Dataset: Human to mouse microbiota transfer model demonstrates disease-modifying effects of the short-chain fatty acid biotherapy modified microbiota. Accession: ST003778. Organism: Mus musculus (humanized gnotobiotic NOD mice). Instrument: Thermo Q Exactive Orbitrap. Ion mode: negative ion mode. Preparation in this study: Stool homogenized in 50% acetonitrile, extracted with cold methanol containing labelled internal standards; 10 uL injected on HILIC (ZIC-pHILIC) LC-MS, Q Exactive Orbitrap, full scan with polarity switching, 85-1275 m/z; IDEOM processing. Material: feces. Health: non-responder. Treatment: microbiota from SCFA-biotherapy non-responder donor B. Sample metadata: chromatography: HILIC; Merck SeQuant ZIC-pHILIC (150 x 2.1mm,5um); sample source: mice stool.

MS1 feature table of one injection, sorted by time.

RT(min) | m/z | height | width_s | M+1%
15.29 | 157.014 | 3.8e5 | 20 | -
15.29 | 253.093 | 3.7e5 | 15 | -
15.29 | 266.077 | 3.7e5 | 15 | -
15.31 | 217.083 | 2.6e6 | 34 | 12
15.31 | 321.117 | 9.7e5 | 17 | -
15.31 | 316.115 | 9.2e5 | 31 | -
15.31 | 142.051 | 7.6e5 | 41 | -
15.31 | 318.082 | 4.9e5 | 26 | -
15.31 | 388.148 | 4.0e5 | 18 | -
15.31 | 281.033 | 3.3e5 | 22 | -
15.31 | 283.096 | 3.2e5 | 11 | -
15.32 | 218.013 | 2.3e6 | 19 | -
15.32 | 334.033 | 7.9e5 | 15 | -
15.32 | 282.065 | 5.4e5 | 15 | -
15.32 | 384.188 | 3.4e5 | 15 | -
15.32 | 255.072 | 3.4e5 | 15 | -
15.34 | 305.135 | 2.3e6 | 20 | 14
15.34 | 268.049 | 3.7e5 | 18 | -
15.34 | 187.025 | 3.3e5 | 33 | -
15.35 | 448.156 | 4.8e5 | 15 | -
15.35 | 126.019 | 3.2e5 | 15 | -
15.35 | 279.018 | 3.0e5 | 25 | -
15.37 | 230.030 | 1.8e6 | 15 | 9
15.37 | 323.028 | 1.5e6 | 15 | -
15.37 | 102.056 | 1.3e6 | 16 | -
15.37 | 198.041 | 8.1e5 | 19 | -
15.37 | 311.056 | 3.8e5 | 15 | -
15.38 | 251.023 | 1.1e6 | 22 | -
15.38 | 265.076 | 5.3e5 | 16 | -
15.38 | 200.067 | 4.9e5 | 15 | -
15.38 | 174.077 | 3.1e5 | 18 | -
15.38 | 194.032 | 2.8e5 | 18 | -
15.40 | 336.093 | 1.6e6 | 32 | -
15.40 | 137.053 | 7.1e5 | 13 | -
15.40 | 202.035 | 6.5e5 | 20 | -
15.40 | 131.046 | 5.3e5 | 14 | -
15.40 | 387.092 | 2.9e5 | 25 | -
15.41 | 408.096 | 7.1e5 | 17 | -
15.41 | 432.198 | 4.9e5 | 19 | -
15.43 | 293.099 | 7.2e5 | 16 | -
15.43 | 377.155 | 3.3e5 | 15 | -
15.43 | 447.172 | 3.3e5 | 48 | -
15.44 | 317.110 | 1.0e6 | 20 | -
15.44 | 491.265 | 5.8e5 | 62 | 35
15.44 | 347.121 | 3.3e5 | 48 | -
15.46 | 243.051 | 2.3e6 | 18 | -
15.46 | 327.092 | 2.3e6 | 15 | -
15.46 | 259.045 | 1.6e6 | 21 | -
15.46 | 246.044 | 1.4e6 | 18 | -
15.46 | 476.151 | 6.7e5 | 21 | 21
15.46 | 319.097 | 3.6e5 | 15 | -
15.46 | 430.157 | 3.3e5 | 17 | -
15.46 | 304.067 | 2.9e5 | 25 | -
15.46 | 445.192 | 2.8e5 | 48 | -
15.47 | 182.046 | 5.4e5 | 18 | -
15.47 | 146.082 | 3.7e5 | 13 | -
15.47 | 221.066 | 3.6e5 | 50 | -
15.47 | 236.030 | 3.5e5 | 15 | -
15.47 | 307.151 | 3.5e5 | 20 | -
15.47 | 369.129 | 2.8e5 | 22 | -
15.49 | 258.038 | 1.7e6 | 15 | -
15.49 | 244.046 | 6.9e5 | 16 | -
15.49 | 356.098 | 6.7e5 | 20 | -
15.49 | 274.055 | 4.8e5 | 17 | -
15.49 | 302.119 | 4.3e5 | 15 | -
15.50 | 206.997 | 7.0e5 | 22 | -
15.50 | 434.213 | 4.4e5 | 20 | -
15.50 | 351.039 | 3.3e5 | 28 | -
15.52 | 260.088 | 1.9e6 | 17 | 9
15.52 | 357.104 | 7.5e5 | 20 | -
15.52 | 166.014 | 7.2e5 | 18 | -
15.52 | 242.078 | 4.9e5 | 19 | -
15.52 | 117.032 | 4.6e5 | 10 | -
15.52 | 147.049 | 2.8e5 | 20 | -
15.52 | 126.003 | 2.8e5 | 15 | -
15.53 | 402.103 | 1.8e6 | 17 | 23
15.53 | 165.055 | 7.5e5 | 21 | -
15.53 | 399.045 | 3.2e5 | 10 | -
15.53 | 286.078 | 3.0e5 | 55 | -
15.53 | 103.040 | 2.9e5 | 26 | -
15.53 | 328.096 | 2.8e5 | 16 | -
15.55 | 90.971 | 1.4e6 | 5 | -
15.55 | 252.054 | 1.1e6 | 19 | -
15.55 | 289.140 | 7.3e5 | 33 | -
15.55 | 117.003 | 5.3e5 | 17 | -
15.55 | 433.155 | 4.4e5 | 23 | -
15.55 | 306.082 | 3.9e5 | 17 | -
15.55 | 159.053 | 2.7e5 | 18 | -
15.55 | 338.092 | 2.6e5 | 18 | -
15.56 | 300.084 | 1.3e6 | 23 | -
15.56 | 281.125 | 6.9e5 | 14 | -
15.56 | 250.093 | 6.0e5 | 24 | -
15.56 | 385.044 | 3.5e5 | 22 | -
15.56 | 415.171 | 3.3e5 | 54 | -
15.58 | 236.077 | 8.1e5 | 21 | -
15.58 | 244.058 | 4.0e5 | 36 | -
15.58 | 365.156 | 3.4e5 | 26 | -
15.58 | 331.162 | 3.1e5 | 25 | -
15.58 | 208.028 | 3.0e5 | 16 | -
15.59 | 419.130 | 1.9e6 | 23 | 19
15.59 | 366.049 | 1.5e6 | 26 | 13
15.59 | 182.013 | 1.4e6 | 15 | -
15.59 | 285.120 | 1.3e6 | 19 | -
15.59 | 337.094 | 6.7e5 | 25 | -
15.59 | 450.199 | 4.4e5 | 15 | -
15.59 | 239.115 | 2.9e5 | 13 | -
15.61 | 272.077 | 7.0e5 | 31 | -
15.62 | 273.145 | 9.1e5 | 19 | -
15.62 | 189.051 | 4.8e5 | 20 | -
15.62 | 245.033 | 3.5e5 | 16 | -
15.62 | 275.125 | 3.2e5 | 18 | -
15.62 | 303.119 | 2.8e5 | 29 | -
15.64 | 117.007 | 3.5e5 | 22 | -
15.65 | 279.107 | 7.1e5 | 15 | -
15.65 | 171.041 | 6.6e5 | 15 | -
15.65 | 361.125 | 4.3e5 | 16 | -
15.67 | 195.041 | 7.8e5 | 16 | -
15.67 | 207.016 | 6.7e5 | 15 | -
15.67 | 99.009 | 6.5e5 | 22 | -
15.67 | 317.147 | 6.5e5 | 15 | 20
15.70 | 167.035 | 2.0e6 | 16 | 10
15.70 | 295.067 | 4.0e5 | 15 | -
15.70 | 364.073 | 3.4e5 | 16 | -
15.70 | 416.214 | 3.3e5 | 22 | -
15.71 | 203.067 | 1.2e6 | 16 | 13
15.71 | 322.114 | 7.5e5 | 18 | -
15.71 | 251.056 | 6.9e5 | 18 | -
15.71 | 346.055 | 5.9e5 | 15 | -
15.71 | 117.033 | 5.0e5 | 9 | -
15.71 | 139.001 | 3.9e5 | 18 | -
15.71 | 427.105 | 3.0e5 | 16 | -
15.73 | 117.010 | 5.2e5 | 18 | -
15.73 | 117.026 | 4.6e5 | 7 | -
15.73 | 222.077 | 4.5e5 | 16 | -
15.75 | 358.161 | 2.8e6 | 19 | 19
15.75 | 210.052 | 4.4e5 | 13 | -
15.75 | 229.083 | 3.2e5 | 16 | -
15.75 | 473.149 | 2.9e5 | 45 | -
15.75 | 404.130 | 2.9e5 | 19 | -
15.76 | 443.178 | 1.7e6 | 26 | 25
15.76 | 342.112 | 3.3e5 | 55 | -
15.78 | 313.140 | 1.7e6 | 22 | 18
15.78 | 405.114 | 1.0e6 | 19 | 20
15.78 | 154.998 | 8.0e5 | 13 | -
15.78 | 343.088 | 4.3e5 | 17 | -
15.78 | 215.056 | 3.3e5 | 17 | -
15.78 | 208.061 | 2.8e5 | 40 | -
15.79 | 154.051 | 7.7e5 | 16 | -
15.79 | 232.046 | 4.4e5 | 14 | -
15.79 | 204.981 | 4.1e5 | 63 | -
15.79 | 448.112 | 2.8e5 | 23 | -
15.81 | 305.088 | 3.0e6 | 17 | 13
15.81 | 111.009 | 1.7e6 | 14 | -
15.81 | 223.028 | 1.2e6 | 16 | 10
15.81 | 163.040 | 5.9e5 | 15 | -
15.81 | 266.088 | 5.2e5 | 17 | -
15.81 | 181.050 | 3.8e5 | 18 | -
15.81 | 194.990 | 3.6e5 | 13 | -
15.82 | 369.166 | 9.0e5 | 15 | 25
15.82 | 259.082 | 4.5e5 | 21 | -
15.84 | 296.088 | 1.4e6 | 25 | -
15.84 | 328.016 | 4.7e5 | 15 | -
15.84 | 303.132 | 3.7e5 | 17 | -
15.84 | 106.981 | 3.7e5 | 12 | -
15.84 | 389.125 | 3.2e5 | 34 | -
15.84 | 314.087 | 2.9e5 | 32 | -
15.84 | 390.114 | 2.6e5 | 18 | -
15.85 | 196.070 | 7.1e5 | 15 | -
15.85 | 322.077 | 6.2e5 | 24 | -
15.85 | 134.047 | 3.4e5 | 18 | -
15.85 | 495.169 | 2.7e5 | 41 | -
15.87 | 365.099 | 3.3e5 | 17 | -
15.88 | 315.131 | 2.8e6 | 18 | 14
15.88 | 286.069 | 1.6e6 | 14 | -
15.88 | 233.077 | 1.5e6 | 31 | 10
15.88 | 241.002 | 7.2e5 | 24 | -
15.88 | 212.044 | 4.8e5 | 12 | -
15.88 | 367.087 | 4.1e5 | 17 | -
15.90 | 301.103 | 4.7e5 | 25 | -
15.90 | 470.149 | 2.9e5 | 31 | -
15.91 | 122.025 | 4.0e5 | 18 | -
15.93 | 271.105 | 1.5e6 | 15 | 12
15.93 | 374.131 | 3.7e5 | 27 | -
15.94 | 166.014 | 7.6e5 | 15 | -
15.94 | 321.131 | 7.0e5 | 32 | -
15.94 | 315.071 | 5.2e5 | 19 | -
15.94 | 299.099 | 4.6e5 | 24 | -
15.94 | 244.141 | 4.0e5 | 27 | -
15.94 | 363.091 | 2.9e5 | 33 | -
15.96 | 230.067 | 6.9e5 | 18 | -
15.97 | 468.149 | 4.6e5 | 37 | -
15.97 | 293.135 | 3.6e5 | 17 | -
15.97 | 108.042 | 3.1e5 | 14 | -
15.99 | 218.012 | 9.5e5 | 18 | -
15.99 | 181.014 | 6.1e5 | 19 | -
15.99 | 259.141 | 3.0e5 | 14 | -
16.00 | 282.065 | 5.0e5 | 30 | -
16.00 | 323.134 | 4.8e5 | 14 | -
16.00 | 195.030 | 3.0e5 | 18 | -
16.00 | 171.030 | 2.9e5 | 20 | -
16.02 | 446.188 | 4.1e5 | 22 | -
16.02 | 339.110 | 4.1e5 | 15 | -
16.02 | 263.077 | 3.7e5 | 18 | -
16.05 | 160.025 | 8.0e5 | 18 | -
16.05 | 391.171 | 4.7e5 | 19 | -
16.05 | 217.035 | 3.2e5 | 31 | -
16.05 | 306.082 | 2.6e5 | 17 | -
16.08 | 322.045 | 3.1e5 | 15 | -
16.10 | 216.135 | 9.6e5 | 19 | 12
16.10 | 265.056 | 8.0e5 | 15 | -
16.10 | 228.171 | 5.8e5 | 20 | -
16.10 | 303.094 | 4.3e5 | 14 | -
16.10 | 231.135 | 4.0e5 | 17 | -
16.10 | 128.017 | 2.6e5 | 18 | -
16.11 | 246.073 | 4.4e5 | 16 | -
16.11 | 281.125 | 4.0e5 | 14 | -
16.11 | 258.061 | 3.5e5 | 21 | -
16.13 | 291.072 | 1.7e6 | 16 | 8
16.13 | 286.060 | 1.4e6 | 18 | -
16.13 | 293.045 | 6.4e5 | 13 | 11
16.13 | 317.147 | 5.1e5 | 20 | 18
16.13 | 116.017 | 3.5e5 | 17 | -
16.13 | 305.135 | 3.0e5 | 21 | -
16.14 | 232.028 | 1.5e6 | 18 | 12
16.14 | 432.173 | 9.0e5 | 54 | -
16.14 | 255.051 | 6.3e5 | 19 | 14
16.14 | 267.051 | 5.8e5 | 19 | -
16.14 | 246.146 | 3.0e5 | 14 | -
16.14 | 268.085 | 2.8e5 | 15 | -
16.16 | 349.161 | 1.2e6 | 44 | 16
16.16 | 321.087 | 5.0e5 | 19 | -
16.16 | 223.045 | 4.1e5 | 40 | -
16.17 | 359.062 | 1.4e6 | 19 | 17
16.17 | 289.140 | 6.5e5 | 21 | 13
16.17 | 240.051 | 4.1e5 | 15 | -
16.17 | 484.167 | 2.6e5 | 51 | -
16.19 | 284.023 | 3.5e5 | 16 | -
16.21 | 333.059 | 6.8e5 | 13 | 12
16.21 | 219.062 | 5.3e5 | 19 | -
16.21 | 332.111 | 3.2e5 | 41 | -
16.21 | 286.078 | 3.2e5 | 35 | -
16.22 | 259.130 | 3.1e5 | 14 | -
16.25 | 132.066 | 1.5e6 | 14 | 7
16.25 | 327.156 | 6.8e5 | 14 | 22
16.27 | 461.188 | 9.2e5 | 69 | -
16.28 | 259.046 | 2.0e6 | 25 | -
16.28 | 332.146 | 1.9e6 | 19 | 16
16.28 | 227.023 | 6.7e5 | 17 | -
16.28 | 286.003 | 2.7e5 | 19 | -
16.30 | 167.997 | 1.2e6 | 14 | -
16.30 | 333.082 | 1.1e6 | 22 | -
16.30 | 343.089 | 6.7e5 | 15 | 14
16.30 | 359.156 | 3.4e5 | 19 | -
16.30 | 393.187 | 2.7e5 | 18 | -
16.31 | 307.114 | 8.1e5 | 20 | 15
16.31 | 430.101 | 4.7e5 | 21 | -
16.31 | 145.062 | 4.4e5 | 21 | -
16.36 | 230.030 | 7.1e5 | 16 | -
16.36 | 247.030 | 3.6e5 | 16 | -
16.38 | 434.186 | 3.0e5 | 23 | -
16.39 | 262.056 | 2.3e6 | 18 | 12
16.39 | 293.099 | 6.9e5 | 24 | -
16.42 | 381.214 | 6.1e5 | 18 | 22
16.42 | 437.141 | 4.4e5 | 16 | 24
16.42 | 232.130 | 3.8e5 | 14 | -
16.44 | 433.182 | 1.5e6 | 22 | -
16.44 | 352.088 | 5.3e5 | 21 | 24
16.44 | 163.025 | 4.6e5 | 31 | -
16.44 | 325.092 | 4.1e5 | 16 | -
16.44 | 168.030 | 3.2e5 | 16 | -
16.45 | 315.131 | 2.5e6 | 18 | 13
16.47 | 178.072 | 1.7e6 | 16 | 7
16.47 | 322.077 | 1.1e6 | 17 | 27
16.48 | 327.083 | 1.6e6 | 15 | 15
16.48 | 298.081 | 1.4e6 | 15 | 12
16.48 | 282.107 | 6.3e5 | 14 | -
16.48 | 635.204 | 3.4e5 | 60 | 30
16.48 | 122.025 | 3.3e5 | 19 | -
16.51 | 323.146 | 1.8e6 | 24 | 15
16.53 | 389.131 | 6.3e5 | 16 | -
16.55 | 276.072 | 1.7e6 | 24 | 12
16.55 | 295.130 | 7.3e5 | 14 | 16
16.56 | 175.025 | 2.2e6 | 17 | -
16.56 | 274.104 | 8.7e5 | 18 | -
16.58 | 203.067 | 1.6e6 | 16 | -
16.58 | 261.145 | 7.7e5 | 17 | -
16.58 | 270.073 | 5.4e5 | 13 | -
16.58 | 187.025 | 4.4e5 | 16 | -
16.58 | 364.172 | 3.8e5 | 26 | -
16.58 | 251.140 | 3.5e5 | 19 | -
16.59 | 367.198 | 7.8e5 | 17 | 19
16.61 | 274.140 | 1.0e6 | 18 | -
16.61 | 202.119 | 3.9e5 | 16 | -
16.61 | 161.009 | 3.1e5 | 15 | -
16.62 | 138.941 | 8.8e5 | 84 | -
16.64 | 243.051 | 4.5e5 | 15 | -
16.65 | 353.072 | 1.7e6 | 24 | 16
16.65 | 469.203 | 5.4e5 | 29 | -
16.67 | 347.109 | 6.4e5 | 18 | -
16.67 | 89.024 | 2.7e5 | 15 | -
16.70 | 503.161 | 1.5e6 | 43 | -
16.71 | 280.013 | 5.7e5 | 15 | -
16.71 | 316.079 | 3.4e5 | 15 | -
16.71 | 715.471 | 3.0e5 | 103 | -
16.71 | 331.162 | 2.8e5 | 17 | -
16.71 | 133.032 | 2.7e5 | 11 | -
16.73 | 220.887 | 1.1e6 | 41 | -
16.73 | 204.913 | 4.3e5 | 61 | -
16.75 | 198.905 | 1.4e6 | 42 | -
16.76 | 154.915 | 7.1e5 | 45 | -
16.76 | 156.939 | 5.4e5 | 33 | 15
16.76 | 260.905 | 4.7e5 | 37 | -
16.76 | 216.915 | 4.1e5 | 38 | -
16.76 | 254.862 | 2.9e5 | 37 | -
16.78 | 247.130 | 1.9e6 | 26 | 12
16.79 | 193.035 | 1.7e6 | 38 | 7
16.81 | 95.986 | 2.1e6 | 46 | -
16.81 | 236.861 | 1.1e6 | 32 | -
16.81 | 141.973 | 3.1e5 | 67 | -
16.81 | 324.093 | 2.8e5 | 15 | -
16.82 | 273.061 | 1.9e6 | 15 | 12
16.82 | 487.305 | 1.6e6 | 170 | -
16.82 | 172.917 | 1.1e6 | 80 | -
16.82 | 162.947 | 7.3e5 | 56 | -
16.82 | 713.473 | 6.5e5 | 55 | -
16.82 | 489.302 | 5.5e5 | 161 | -
16.82 | 200.942 | 5.5e5 | 62 | -
16.82 | 227.019 | 4.2e5 | 15 | -
16.84 | 255.075 | 1.1e6 | 13 | 9
16.85 | 194.997 | 3.9e5 | 17 | -
16.85 | 145.014 | 2.8e5 | 15 | -
16.87 | 182.931 | 9.0e5 | 61 | -
16.87 | 345.214 | 6.2e5 | 13 | 18
16.87 | 239.101 | 3.2e5 | 14 | -
16.88 | 279.017 | 6.7e5 | 22 | -
16.88 | 488.308 | 5.0e5 | 163 | -
16.88 | 348.105 | 3.4e5 | 16 | -
16.88 | 714.475 | 3.0e5 | 50 | -
16.88 | 89.024 | 2.7e5 | 6 | -
16.90 | 118.957 | 9.4e5 | 66 | -
16.90 | 283.081 | 4.9e5 | 16 | -
16.90 | 432.137 | 2.8e5 | 19 | -
16.91 | 318.094 | 1.4e6 | 16 | -
16.91 | 451.328 | 9.4e5 | 85 | -
16.91 | 677.495 | 3.6e5 | 39 | -
16.93 | 246.129 | 4.3e5 | 12 | -
16.93 | 95.980 | 2.7e5 | 339 | -
16.93 | 230.125 | 2.6e5 | 17 | -
16.94 | 544.188 | 4.2e5 | 27 | -
16.96 | 189.051 | 5.1e5 | 15 | -
16.96 | 504.164 | 3.6e5 | 39 | -
16.96 | 287.052 | 3.5e5 | 16 | -
16.99 | 90.971 | 1.7e6 | 87 | -
16.99 | 394.183 | 4.5e5 | 23 | -
16.99 | 308.075 | 3.1e5 | 18 | -
17.00 | 289.151 | 1.2e6 | 15 | 12
17.00 | 455.058 | 5.6e5 | 17 | -
17.00 | 275.088 | 4.0e5 | 16 | -
17.02 | 253.038 | 1.1e6 | 14 | -
17.02 | 452.331 | 3.3e5 | 67 | -
17.03 | 307.071 | 2.0e6 | 16 | -
17.03 | 241.002 | 1.4e6 | 16 | -
17.03 | 217.035 | 5.8e5 | 19 | -
17.03 | 233.114 | 4.3e5 | 14 | -
17.03 | 397.209 | 3.4e5 | 19 | -
17.03 | 335.092 | 2.8e5 | 9 | -
17.05 | 317.185 | 1.5e6 | 7 | -
17.05 | 299.136 | 1.2e6 | 23 | -
17.05 | 263.114 | 9.9e5 | 17 | -
17.05 | 675.256 | 4.3e5 | 13 | -
17.05 | 343.145 | 3.2e5 | 13 | -
17.06 | 393.058 | 1.8e6 | 18 | 16
17.06 | 513.328 | 6.0e5 | 79 | -
17.06 | 277.140 | 5.6e5 | 25 | -
17.06 | 351.038 | 5.2e5 | 32 | -
17.06 | 991.405 | 4.3e5 | 10 | -
17.06 | 455.188 | 3.7e5 | 19 | -
17.08 | 317.085 | 1.7e6 | 6 | -
17.08 | 377.086 | 1.4e6 | 19 | -
17.08 | 317.197 | 1.1e6 | 10 | -
17.08 | 353.123 | 4.3e5 | 11 | -
17.08 | 477.039 | 3.2e5 | 17 | -
17.08 | 343.088 | 2.7e5 | 12 | -
17.09 | 160.942 | 2.6e5 | 6 | -
17.11 | 657.280 | 1.3e6 | 13 | 36
17.11 | 711.209 | 8.1e5 | 12 | -
17.11 | 345.153 | 6.1e5 | 13 | -
17.11 | 493.013 | 3.6e5 | 17 | -
17.13 | 95.986 | 2.0e6 | 26 | -
17.13 | 243.062 | 1.3e6 | 14 | -
17.13 | 953.453 | 8.3e5 | 8 | 41
17.13 | 182.013 | 4.3e5 | 10 | -
17.13 | 515.124 | 4.1e5 | 22 | -
17.13 | 439.084 | 3.8e5 | 15 | -
17.13 | 380.141 | 3.1e5 | 15 | -
17.13 | 89.024 | 2.8e5 | 26 | -
17.14 | 340.132 | 1.1e6 | 17 | -
17.14 | 579.225 | 6.5e5 | 10 | 30
17.14 | 336.093 | 3.0e5 | 19 | -
17.16 | 450.209 | 2.3e6 | 20 | -
